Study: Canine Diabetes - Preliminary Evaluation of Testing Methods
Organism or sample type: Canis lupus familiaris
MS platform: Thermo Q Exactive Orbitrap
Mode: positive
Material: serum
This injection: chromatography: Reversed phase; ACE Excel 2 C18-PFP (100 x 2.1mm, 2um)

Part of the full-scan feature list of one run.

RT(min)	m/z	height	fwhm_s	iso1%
14.13	233.1894	2.0e5	2	18
14.14	81.5204	7.9e5	2	-
14.15	89.5066	9.2e5	1	-
14.15	92.5031	2.3e5	2	-
14.15	363.2187	3.1e5	3	24
14.17	81.5204	7.9e5	2	-
14.17	89.0081	5.6e5	2	-
14.17	109.0225	5.6e5	5	-
14.18	85.0760	7.7e5	1	4
14.18	103.0864	2.0e5	2	-
14.18	91.0084	2.8e5	5	-
14.18	110.9908	2.2e5	2	-
14.19	322.2941	5.2e5	3	21
14.19	203.1057	3.3e5	2	16
14.19	327.2495	3.2e5	3	17
14.19	305.2675	2.8e5	3	-
14.19	277.1790	1.1e6	2	20
14.19	322.2367	2.3e5	2	24
14.19	161.0956	1.8e5	3	-
14.20	85.0760	7.1e5	1	-
14.21	103.0864	2.0e5	2	-
14.21	111.0379	4.8e5	2	-
14.21	372.3097	2.4e5	3	22
14.21	89.0081	5.5e5	3	-
14.21	213.1842	1.7e5	4	17
14.22	81.5204	6.7e5	1	-
14.22	92.5031	2.5e5	5	-
14.22	284.9099	1.7e5	48	-
14.23	181.9878	3.3e5	62	-
14.24	228.2679	2.0e5	4	-
14.24	81.5204	7.3e5	6	-
14.24	385.3054	1.9e5	3	24
14.25	89.5066	9.3e5	4	-
14.25	89.0080	5.8e5	1	-
14.25	91.0081	2.6e5	1	-
14.25	113.5179	4.1e5	63	-
14.25	283.2622	1.8e5	3	21
14.26	91.0082	2.6e5	2	-
14.26	92.5031	2.3e5	1	-
14.27	482.3231	8.6e5	3	28
14.27	297.2415	3.1e5	3	18
14.28	111.0379	4.8e5	2	-
14.28	251.1997	4.7e5	2	21
14.28	218.1533	1.2e6	2	15
14.28	283.2235	1.7e5	3	-
14.29	233.1892	1.2e6	2	18
14.29	89.5066	8.7e5	2	-
14.29	261.2417	2.0e5	3	21
14.30	219.1736	4.8e5	3	17
14.30	89.0081	5.7e5	3	-
14.30	109.0225	5.1e5	10	-
14.30	110.9902	2.6e5	3	-
14.31	85.0759	1.1e6	1	-
14.32	89.5066	8.6e5	2	-
14.33	89.0080	5.1e5	1	-
14.33	269.2466	2.2e5	3	20
14.33	70.9910	1.7e5	4	-
14.33	85.0760	1.2e6	1	-
14.33	283.2622	4.2e5	2	19
14.33	103.0864	2.9e5	2	-
14.33	92.5031	2.5e5	5	-
14.34	89.0081	5.5e5	5	-
14.34	91.0083	3.0e5	6	-
14.34	110.9908	2.4e5	2	-
14.36	458.3464	1.7e5	4	30
14.36	89.5066	8.2e5	2	-
14.36	128.1180	1.7e5	1	-
14.37	81.5204	5.9e5	4	-
14.37	109.0225	4.4e5	2	-
14.39	91.0083	2.8e5	2	-
14.40	328.3200	2.0e5	2	30
14.40	310.3094	1.7e5	2	25
14.41	414.3201	2.6e5	4	-
14.42	89.0081	4.7e5	2	-
14.42	81.5204	5.5e5	2	-
14.44	312.1595	5.0e5	4	33
14.44	331.6744	4.3e5	4	48
14.44	332.6722	2.0e5	4	46
14.44	311.1613	1.1e6	4	33
14.44	283.2623	5.6e5	2	22
14.44	89.0080	4.8e5	1	-
14.44	81.5203	4.7e5	4	-
14.44	209.1193	2.9e5	2	-
14.44	310.1618	2.8e5	4	24
14.44	309.6634	1.9e5	4	-
14.45	89.5065	7.9e5	2	-
14.45	210.1273	6.5e5	2	17
14.45	113.0705	3.6e5	2	-
14.45	91.0083	2.9e5	3	-
14.45	194.0959	2.1e5	2	-
14.45	302.1751	2.0e5	4	39
14.45	184.0731	1.7e5	5	-
14.45	546.3515	8.1e5	4	30
14.46	111.0379	4.9e5	3	-
14.47	701.5572	2.0e5	38	-
14.47	227.1998	1.8e5	5	-
14.47	89.0080	4.7e5	1	-
14.47	398.3248	2.5e5	4	22
14.47	128.1180	1.8e5	4	-
14.48	504.3050	2.2e5	3	34
